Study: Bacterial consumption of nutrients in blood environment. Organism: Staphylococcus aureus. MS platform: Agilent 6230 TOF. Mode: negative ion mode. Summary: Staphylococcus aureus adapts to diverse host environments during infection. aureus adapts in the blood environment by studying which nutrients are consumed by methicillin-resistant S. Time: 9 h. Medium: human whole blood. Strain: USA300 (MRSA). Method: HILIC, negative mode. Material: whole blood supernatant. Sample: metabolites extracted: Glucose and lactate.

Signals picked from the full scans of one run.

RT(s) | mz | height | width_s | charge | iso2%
42 | 271.983 | 7.9e4 | 3 | - | -
42 | 887.491 | 4.0e4 | 15 | 1 | 27
43 | 452.059 | 1.4e5 | 7 | 1 | 52
43 | 647.339 | 8.8e4 | 15 | 1 | 17
43 | 307.049 | 6.9e4 | 18 | 1 | -
43 | 217.014 | 6.6e4 | 4 | - | -
43 | 215.002 | 4.2e4 | 13 | 1 | -
44 | 203.000 | 5.1e5 | 14 | 1 | -
44 | 1108.009 | 4.6e5 | 15 | 1 | 13
44 | 245.047 | 2.0e5 | 6 | 1 | -
44 | 397.002 | 2.0e5 | 8 | 1 | 16
44 | 362.967 | 1.5e5 | 18 | 1 | 23
44 | 506.164 | 1.4e5 | 15 | 1 | 14
44 | 199.005 | 1.2e5 | 7 | 1 | -
44 | 244.906 | 1.2e5 | 7 | 1 | 95
44 | 204.984 | 1.1e5 | 14 | - | -
44 | 520.167 | 7.9e4 | 14 | 1 | 33
44 | 220.942 | 7.8e4 | 6 | - | -
44 | 213.013 | 6.6e4 | 7 | - | -
44 | 222.940 | 5.2e4 | 6 | - | -
44 | 248.901 | 3.4e4 | 6 | - | -
44 | 412.980 | 3.3e4 | 8 | - | -
45 | 187.005 | 1.6e7 | 8 | 1 | 7
45 | 172.990 | 1.4e6 | 7 | 1 | 6
45 | 212.000 | 3.9e5 | 6 | - | -
45 | 375.020 | 2.0e5 | 6 | 1 | 13
45 | 392.046 | 1.7e5 | 6 | 1 | 13
45 | 369.171 | 7.0e4 | 7 | 1 | -
45 | 400.015 | 6.6e4 | 4 | 1 | -
45 | 367.157 | 5.8e4 | 7 | 1 | -
45 | 266.962 | 5.1e4 | 5 | - | -
45 | 421.999 | 4.9e4 | 7 | - | -
45 | 498.097 | 4.6e4 | 6 | - | -
45 | 273.006 | 4.4e4 | 15 | - | -
45 | 107.049 | 4.4e4 | 8 | - | -
45 | 455.245 | 4.1e4 | 7 | 1 | -
45 | 1093.993 | 3.9e4 | 15 | 1 | 14
45 | 529.167 | 3.7e4 | 14 | - | -
45 | 427.213 | 3.3e4 | 6 | 1 | -
46 | 230.012 | 1.2e5 | 9 | - | -
46 | 512.267 | 9.0e4 | 9 | 1 | 11
46 | 498.006 | 4.3e4 | 11 | - | -
46 | 510.252 | 4.2e4 | 12 | 1 | -
47 | 496.008 | 3.5e4 | 11 | 1 | -
48 | 124.923 | 2.2e5 | 12 | - | -
48 | 178.841 | 1.2e5 | 10 | 1 | 99
49 | 126.921 | 2.2e5 | 12 | - | -
50 | 78.918 | 7.8e5 | 12 | - | -
50 | 80.916 | 7.8e5 | 12 | - | -
50 | 396.083 | 1.8e5 | 11 | - | -
50 | 999.920 | 6.8e4 | 10 | 1 | 102
50 | 473.280 | 6.7e4 | 7 | 1 | -
50 | 288.914 | 4.0e4 | 11 | 1 | 107
50 | 539.253 | 3.5e4 | 8 | 1 | 104
51 | 398.081 | 2.0e5 | 11 | 1 | -
51 | 485.281 | 7.1e4 | 7 | 1 | -
51 | 222.943 | 3.5e4 | 8 | - | -
51 | 285.706 | 3.3e4 | 12 | - | -
53 | 504.172 | 6.1e5 | 15 | 1 | -
53 | 490.156 | 1.6e5 | 15 | 1 | -
53 | 397.076 | 4.2e4 | 4 | - | -
53 | 244.959 | 4.1e4 | 9 | - | -
56 | 228.995 | 5.3e4 | 7 | - | -
57 | 361.021 | 9.1e4 | 4 | - | -
57 | 783.505 | 7.8e4 | 5 | 1 | 26
57 | 781.490 | 6.8e4 | 5 | 1 | -
57 | 315.126 | 5.8e4 | 4 | - | -
57 | 727.443 | 5.7e4 | 5 | - | -
57 | 629.443 | 4.4e4 | 6 | - | -
57 | 346.980 | 3.7e4 | 5 | - | -
57 | 779.475 | 3.6e4 | 4 | - | -
58 | 595.491 | 4.6e5 | 5 | 1 | -
58 | 593.474 | 4.1e5 | 5 | 1 | -
58 | 675.412 | 2.9e5 | 6 | 1 | 66
58 | 539.428 | 2.8e5 | 5 | 1 | -
58 | 537.412 | 2.0e5 | 5 | 1 | -
58 | 619.352 | 1.9e5 | 6 | 1 | 67
58 | 673.400 | 1.8e5 | 7 | 1 | -
58 | 591.457 | 1.5e5 | 6 | 1 | -
58 | 575.454 | 1.3e5 | 4 | 1 | -
58 | 465.355 | 1.1e5 | 4 | - | -
58 | 527.265 | 1.1e5 | 5 | 1 | -
58 | 254.980 | 1.0e5 | 20 | - | -
58 | 567.457 | 9.7e4 | 5 | 1 | -
58 | 447.342 | 9.7e4 | 6 | - | -
58 | 655.388 | 9.3e4 | 7 | 1 | -
58 | 529.273 | 9.0e4 | 6 | 1 | -
58 | 467.367 | 8.3e4 | 4 | 1 | -
58 | 499.320 | 8.1e4 | 6 | 1 | -
58 | 671.385 | 7.9e4 | 6 | 1 | -
58 | 529.355 | 7.7e4 | 5 | 1 | -
58 | 527.342 | 7.6e4 | 5 | 1 | -
58 | 461.334 | 7.6e4 | 5 | - | -
58 | 445.325 | 7.3e4 | 4 | - | -
58 | 525.256 | 7.2e4 | 5 | - | -
58 | 509.365 | 6.8e4 | 7 | - | -
58 | 531.372 | 6.7e4 | 6 | - | -
58 | 599.326 | 6.6e4 | 10 | 1 | -
58 | 575.319 | 6.4e4 | 6 | 1 | -
58 | 611.444 | 5.8e4 | 5 | - | -
